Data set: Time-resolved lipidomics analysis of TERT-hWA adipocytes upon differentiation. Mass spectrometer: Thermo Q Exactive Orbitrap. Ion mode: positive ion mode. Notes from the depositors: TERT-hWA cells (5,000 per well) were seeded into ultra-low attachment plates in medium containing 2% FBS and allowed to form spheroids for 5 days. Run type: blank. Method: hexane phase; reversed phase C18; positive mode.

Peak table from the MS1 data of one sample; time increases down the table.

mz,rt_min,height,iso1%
335.3351,0.32,1.0e4,-
628.7855,0.37,9.7e3,-
366.2643,0.37,8.7e3,-
289.9257,0.41,9.4e3,-
293.2104,0.50,9.8e3,-
426.8019,0.59,9.9e3,-
256.8508,0.64,1.1e4,-
410.8563,0.73,1.4e5,-
342.8688,0.73,1.2e5,-
624.8476,0.77,1.9e5,-
335.1253,0.77,1.9e5,-
310.2034,0.77,1.8e5,-
474.2915,0.77,1.7e5,-
252.1611,0.77,1.6e5,-
383.2042,0.77,1.6e5,-
457.2776,0.77,1.2e5,-
478.8440,0.77,1.1e5,-
284.9103,0.77,9.9e4,-
422.8822,0.77,9.8e4,-
546.8312,0.77,8.3e4,-
412.8535,0.77,8.3e4,-
354.8945,0.77,8.2e4,-
257.1363,0.77,7.8e4,-
490.8699,0.77,7.6e4,-
259.1520,0.77,7.0e4,-
344.8657,0.77,6.7e4,-
358.2256,0.82,1.6e5,-
257.2224,0.82,1.1e5,-
460.3114,0.82,9.5e4,-
399.2508,0.82,7.4e4,-
340.9319,0.82,6.0e4,-
408.9195,0.82,5.7e4,-
572.8461,0.82,4.0e4,-
290.2328,0.87,1.7e5,-
264.1806,0.87,1.6e5,-
260.1858,0.87,1.6e5,-
306.2285,0.87,1.4e5,-
368.2622,0.87,1.3e5,-
295.2117,0.87,1.3e5,-
326.2537,0.87,1.2e5,-
269.1370,0.87,1.0e5,-
288.2173,0.87,9.9e4,-
278.1965,0.87,8.2e4,-
262.1652,0.87,8.2e4,-
272.9446,0.87,7.3e4,-
312.2180,0.87,6.9e4,-
280.1754,0.87,5.8e4,-
274.1650,0.87,4.9e4,-
276.2172,0.87,4.6e4,-
299.1104,0.91,1.9e5,-
442.3380,0.91,1.9e5,-
330.1913,0.91,1.9e5,-
302.1595,0.91,1.8e5,-
443.2336,0.91,1.4e5,-
356.9097,0.91,1.4e5,-
310.2228,0.91,1.3e5,-
294.1549,0.91,1.1e5,-
293.1964,0.91,1.0e5,-
288.1807,0.91,5.8e4,-
327.1786,0.91,4.8e4,-
293.1729,0.91,4.6e4,-
306.1913,0.91,4.5e4,-
500.3799,0.96,1.8e5,-
290.1964,0.96,8.0e4,-
272.2223,0.96,6.3e4,-
294.2280,0.96,5.6e4,-
426.3066,0.96,4.6e4,-
337.2343,0.96,4.3e4,-
271.2270,0.96,3.3e4,-
300.2536,1.00,1.5e5,-
314.2327,1.00,1.5e5,-
376.0602,1.00,1.5e5,-
558.4219,1.00,1.4e5,-
272.1858,1.00,1.3e5,-
286.2016,1.00,1.1e5,-
304.1762,1.00,1.1e5,-
256.1908,1.00,9.3e4,-
340.2124,1.00,9.0e4,-
332.2434,1.00,8.8e4,-
302.2328,1.00,8.0e4,-
330.2278,1.00,7.9e4,-
330.2640,1.00,7.4e4,-
284.2221,1.00,6.9e4,-
304.2121,1.00,6.7e4,-
270.2066,1.00,6.4e4,-
344.2433,1.00,6.1e4,-
376.2335,1.00,6.1e4,-
299.1830,1.00,5.6e4,-
346.2589,1.00,5.5e4,-
350.2179,1.00,4.5e4,-
362.2169,1.00,4.2e4,-
326.2328,1.00,4.1e4,-
266.2329,1.05,1.9e5,-
346.2226,1.05,1.4e5,-
271.1887,1.05,1.2e5,-
290.2844,1.05,1.1e5,-
311.1854,1.05,9.6e4,-
253.1434,1.05,5.4e4,-
255.1957,1.05,5.2e4,-
297.1696,1.05,5.1e4,-
